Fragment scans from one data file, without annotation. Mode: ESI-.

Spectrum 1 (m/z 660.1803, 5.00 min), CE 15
# DOMINANT (60-100%)
303.0724
# MAJOR (25-60%)
356.0990
# MINOR (5-25%)
260.0236
# TRACE (0-5%)
113.0243, 175.0247, 378.0809

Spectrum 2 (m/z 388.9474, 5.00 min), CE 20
# DOMINANT (60-100%)
268.9968
# MAJOR (25-60%)
96.9592
# MINOR (5-25%)
270.0000, 388.9462
# TRACE (0-5%)
268.8329, 308.9894, 247.8384, 198.8981, 308.7989

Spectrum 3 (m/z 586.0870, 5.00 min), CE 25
# DOMINANT (60-100%)
260.0236
# TRACE (0-5%)
180.0666

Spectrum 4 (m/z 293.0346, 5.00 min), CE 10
# DOMINANT (60-100%)
293.0338
# TRACE (0-5%)
292.9970

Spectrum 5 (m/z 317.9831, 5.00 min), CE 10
# DOMINANT (60-100%)
260.0237
# MAJOR (25-60%)
317.9824
# TRACE (0-5%)
282.0057

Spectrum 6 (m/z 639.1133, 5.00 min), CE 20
# DOMINANT (60-100%)
260.0236

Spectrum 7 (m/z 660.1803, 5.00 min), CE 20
# DOMINANT (60-100%)
303.0723
# MAJOR (25-60%)
356.0989
# MINOR (5-25%)
113.0243, 175.0247, 260.0236
# TRACE (0-5%)
378.0806

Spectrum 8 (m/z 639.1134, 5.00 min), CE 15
# DOMINANT (60-100%)
260.0237

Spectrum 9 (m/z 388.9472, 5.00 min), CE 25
# DOMINANT (60-100%)
268.9968
# MAJOR (25-60%)
96.9592
# MINOR (5-25%)
247.8384, 189.0397, 270.0000
# TRACE (0-5%)
308.7994, 268.8329, 198.8982, 308.9896

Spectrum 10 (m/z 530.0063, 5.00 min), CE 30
# DOMINANT (60-100%)
246.9920
# MAJOR (25-60%)
167.0349, 260.0236
# MINOR (5-25%)
282.0056, 203.0020, 96.9600
# TRACE (0-5%)
180.0666

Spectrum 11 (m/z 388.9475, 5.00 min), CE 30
# DOMINANT (60-100%)
268.9967, 96.9592
# MAJOR (25-60%)
247.8384, 189.0397
# MINOR (5-25%)
308.7990, 270.0002, 268.8329
# TRACE (0-5%)
198.8981, 197.0116, 118.9410, 327.8236

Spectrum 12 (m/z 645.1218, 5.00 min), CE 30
# DOMINANT (60-100%)
96.9587, 511.1310, 226.0345
# MAJOR (25-60%)
128.0339, 529.1416, 156.0289, 284.0877, 225.0505, 182.0445, 155.0448
# MINOR (5-25%)
243.0611, 127.0499, 452.0934, 354.0931, 302.0982, 512.1337, 266.0771, 330.8409, 530.1443, 216.9080, 400.0991, 96.0075

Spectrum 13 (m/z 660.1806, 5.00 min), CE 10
# DOMINANT (60-100%)
303.0724
# MAJOR (25-60%)
356.0990
# MINOR (5-25%)
260.0236

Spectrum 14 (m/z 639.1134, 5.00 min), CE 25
# DOMINANT (60-100%)
260.0237
# TRACE (0-5%)
180.0667

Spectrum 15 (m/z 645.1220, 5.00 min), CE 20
# DOMINANT (60-100%)
529.1415, 547.1520
# MAJOR (25-60%)
96.9587, 511.1307
# MINOR (5-25%)
530.1445, 548.1545, 400.0988, 512.1344
# TRACE (0-5%)
216.9078, 330.8409, 382.0881, 336.8577, 284.0878, 243.0610, 352.8225

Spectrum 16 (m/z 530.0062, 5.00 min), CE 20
# DOMINANT (60-100%)
246.9920
# MINOR (5-25%)
260.0237, 282.0056
# TRACE (0-5%)
167.0349

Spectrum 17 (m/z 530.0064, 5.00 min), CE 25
# DOMINANT (60-100%)
246.9920
# MINOR (5-25%)
260.0237, 167.0349, 282.0056
# TRACE (0-5%)
203.0021, 96.9600

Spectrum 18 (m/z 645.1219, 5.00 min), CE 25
# DOMINANT (60-100%)
529.1416, 511.1307, 96.9587
# MAJOR (25-60%)
547.1520
# MINOR (5-25%)
226.0345, 530.1448, 512.1338, 400.0986, 284.0880, 155.0448, 243.0612, 128.0339, 354.0933, 302.0982, 182.0444, 382.0883, 225.0503, 216.9082, 452.0940, 156.0286, 352.8225
# TRACE (0-5%)
330.8411

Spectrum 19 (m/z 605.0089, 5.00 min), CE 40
# DOMINANT (60-100%)
260.0236, 180.0666
# MINOR (5-25%)
445.0932, 164.9175, 299.9862, 248.9958, 430.0696, 165.0430, 250.0035, 343.9761, 79.9572
# TRACE (0-5%)
315.9811, 464.0206, 479.0446

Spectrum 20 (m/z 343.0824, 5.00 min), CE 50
# DOMINANT (60-100%)
96.9592
# MINOR (5-25%)
245.8426, 180.8817
# TRACE (0-5%)
179.8818, 183.8966, 79.9565, 262.8312, 181.8784

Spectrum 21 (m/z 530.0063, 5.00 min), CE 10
# DOMINANT (60-100%)
246.9919, 530.0046
# MINOR (5-25%)
260.0236

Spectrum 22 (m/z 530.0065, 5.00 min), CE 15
# DOMINANT (60-100%)
246.9920
# MINOR (5-25%)
260.0237, 530.0046
# TRACE (0-5%)
282.0056

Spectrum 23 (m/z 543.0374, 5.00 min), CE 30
# DOMINANT (60-100%)
260.0231
# MINOR (5-25%)
282.0051, 180.0661
# TRACE (0-5%)
261.0263

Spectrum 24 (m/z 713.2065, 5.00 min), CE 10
# DOMINANT (60-100%)
356.0987
# TRACE (0-5%)
357.1018

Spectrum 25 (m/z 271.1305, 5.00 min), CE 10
# DOMINANT (60-100%)
271.1302
# TRACE (0-5%)
187.1089, 229.1191, 120.9961, 203.0019

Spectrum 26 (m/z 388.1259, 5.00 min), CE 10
# DOMINANT (60-100%)
388.1249
# MINOR (5-25%)
193.0353
# TRACE (0-5%)
320.8872

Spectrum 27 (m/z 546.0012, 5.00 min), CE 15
# DOMINANT (60-100%)
262.9869
# MINOR (5-25%)
260.0236, 545.9996, 261.0271
# TRACE (0-5%)
262.0173

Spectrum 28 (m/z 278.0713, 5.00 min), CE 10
# DOMINANT (60-100%)
278.0706
# TRACE (0-5%)
277.9794

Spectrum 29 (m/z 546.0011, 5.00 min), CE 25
# DOMINANT (60-100%)
262.9869
# MINOR (5-25%)
260.0236, 183.0299, 261.0270
# TRACE (0-5%)
262.0174

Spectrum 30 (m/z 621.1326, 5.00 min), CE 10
# DOMINANT (60-100%)
621.1313
# MINOR (5-25%)
193.0353, 246.9915
# TRACE (0-5%)
445.0983, 427.0891

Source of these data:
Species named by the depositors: Homo sapiens
Title: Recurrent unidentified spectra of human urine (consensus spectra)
